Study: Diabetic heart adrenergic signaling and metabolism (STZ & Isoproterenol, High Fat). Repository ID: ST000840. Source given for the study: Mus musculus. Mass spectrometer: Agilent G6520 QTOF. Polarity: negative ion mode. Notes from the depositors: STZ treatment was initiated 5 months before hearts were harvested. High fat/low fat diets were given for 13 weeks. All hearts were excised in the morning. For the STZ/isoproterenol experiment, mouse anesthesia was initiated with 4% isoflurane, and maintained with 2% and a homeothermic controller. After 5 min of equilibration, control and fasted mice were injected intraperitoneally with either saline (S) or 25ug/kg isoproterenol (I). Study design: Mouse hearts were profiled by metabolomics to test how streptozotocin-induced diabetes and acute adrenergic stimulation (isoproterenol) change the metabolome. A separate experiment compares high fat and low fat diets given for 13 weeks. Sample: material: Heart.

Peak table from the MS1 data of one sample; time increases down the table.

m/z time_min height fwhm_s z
195.910 26.48 9.1e2 8 -
677.350 26.48 8.3e2 28 -
543.284 26.48 7.8e2 11 -
299.820 26.48 7.3e2 23 -
564.330 26.48 6.7e2 20 -
514.274 26.48 6.5e2 9 -
575.308 26.48 6.0e2 10 -
599.332 26.48 5.9e2 9 -
578.302 26.48 5.9e2 9 -
686.341 26.48 5.6e2 5 -
529.289 26.50 1.1e3 23 -
662.362 26.50 1.1e3 9 -
621.352 26.50 1.0e3 11 -
289.914 26.50 1.0e3 6 -
633.369 26.50 9.4e2 10 -
676.365 26.50 9.4e2 22 -
476.305 26.50 9.3e2 6 -
623.359 26.50 9.2e2 5 -
472.257 26.50 8.8e2 18 -
603.329 26.50 8.6e2 13 -
672.344 26.50 8.4e2 22 -
402.194 26.50 8.3e2 10 -
705.372 26.50 8.2e2 11 -
620.338 26.50 8.2e2 12 -
704.377 26.50 7.9e2 10 -
660.360 26.50 7.5e2 19 -
626.322 26.50 7.4e2 9 -
546.303 26.50 7.2e2 15 -
669.355 26.50 7.0e2 6 -
589.330 26.50 6.7e2 8 -
302.931 26.50 6.2e2 7 -
1010.007 26.50 6.2e2 25 -
558.310 26.50 5.8e2 6 -
665.342 26.51 1.1e3 25 -
477.273 26.51 1.0e3 13 -
490.279 26.51 1.0e3 9 -
687.368 26.51 9.3e2 4 1
605.329 26.51 9.2e2 12 -
714.359 26.51 9.1e2 9 -
631.338 26.51 9.0e2 22 -
667.343 26.51 8.4e2 25 -
297.823 26.51 8.2e2 31 -
680.340 26.51 8.0e2 7 -
646.342 26.51 7.9e2 10 -
695.358 26.51 7.8e2 13 -
781.402 26.51 7.4e2 7 -
690.360 26.51 7.0e2 8 -
625.342 26.51 5.9e2 10 -
592.329 26.53 1.2e3 15 -
684.344 26.53 1.2e3 14 -
691.357 26.53 1.1e3 10 -
608.361 26.53 1.1e3 13 -
606.343 26.53 1.0e3 8 -
645.349 26.53 1.0e3 9 -
703.370 26.53 9.8e2 19 -
629.338 26.53 9.6e2 8 -
658.341 26.53 9.5e2 12 -
716.373 26.53 9.4e2 12 -
622.339 26.53 8.2e2 12 -
712.363 26.53 8.0e2 17 -
632.336 26.53 7.2e2 7 -
744.386 26.53 6.5e2 7 -
733.383 26.53 6.1e2 6 -
610.328 26.53 5.9e2 10 -
683.350 26.55 1.2e3 20 -
715.370 26.55 1.1e3 14 -
470.259 26.55 1.0e3 14 -
783.413 26.55 1.0e3 6 -
651.358 26.55 1.0e3 13 -
574.307 26.55 9.9e2 13 -
685.354 26.55 9.4e2 19 -
605.337 26.55 9.2e2 20 -
707.360 26.55 8.6e2 10 -
604.328 26.55 8.6e2 12 -
548.297 26.55 8.3e2 33 -
290.908 26.55 8.0e2 41 -
653.349 26.55 7.8e2 15 -
500.277 26.55 7.4e2 13 -
696.356 26.55 7.2e2 11 -
642.336 26.55 7.0e2 11 -
835.434 26.55 6.9e2 10 -
654.331 26.55 6.5e2 11 -
746.360 26.55 6.2e2 10 -
648.346 26.55 5.8e2 7 -
613.321 26.55 5.6e2 16 -
767.377 26.56 1.2e3 21 -
698.355 26.56 1.2e3 19 -
530.314 26.56 1.1e3 18 -
725.381 26.56 9.8e2 14 -
491.271 26.56 9.7e2 21 -
740.373 26.56 9.6e2 11 -
647.356 26.56 9.5e2 15 -
723.367 26.56 9.4e2 25 -
404.231 26.56 9.2e2 20 -
527.276 26.56 9.2e2 16 -
809.416 26.56 8.4e2 17 -
629.351 26.56 7.8e2 21 -
774.396 26.56 7.7e2 7 -
719.363 26.56 7.5e2 11 -
471.265 26.56 6.8e2 16 -
